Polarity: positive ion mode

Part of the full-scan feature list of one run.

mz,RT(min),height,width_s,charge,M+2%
230.141,9.57,2.4e3,10,-,-
218.151,9.57,2.2e3,14,-,-
553.388,9.57,6.0e3,3,1,13
531.406,9.57,2.6e3,3,-,-
229.142,9.59,8.2e3,3,-,-
220.023,9.59,5.7e3,61,1,-
217.104,9.60,9.7e3,10,-,-
735.579,9.60,1.5e3,5,-,-
247.167,9.61,2.2e3,18,-,-
338.338,9.63,2.7e3,2,-,-
217.107,9.66,9.6e3,2,-,-
301.071,9.66,1.8e3,2,-,-
189.113,9.67,3.0e3,167,-,-
230.141,9.68,2.6e3,6,-,-
204.122,9.69,1.7e3,43,-,-
229.142,9.72,8.7e3,7,-,-
217.104,9.73,9.9e3,7,-,-
516.387,9.74,1.6e3,13,-,-
166.106,9.75,6.3e3,64,-,-
788.609,9.76,3.2e3,1,-,-
151.086,9.76,1.7e3,8,-,-
236.073,9.77,4.2e3,15,1,-
229.139,9.78,9.5e3,31,-,-
171.147,9.78,1.6e3,3,-,-
136.021,9.80,4.9e3,170,-,-
788.621,9.81,3.4e3,9,-,-
230.141,9.81,2.8e3,11,-,-
218.148,9.81,2.2e3,2,-,-
164.118,9.82,2.7e3,88,-,-
147.930,9.82,2.2e3,3,-,-
133.074,9.82,2.0e3,37,-,-
746.578,9.84,2.1e3,2,-,-
175.098,9.85,2.0e3,62,-,-
788.611,9.86,3.1e3,2,-,-
174.101,9.87,1.6e3,48,-,-
236.070,9.87,4.0e3,7,-,-
754.533,9.87,2.3e3,13,-,-
154.159,9.88,1.7e3,61,-,-
785.586,9.89,1.7e3,20,-,-
812.614,9.89,1.6e3,7,-,-
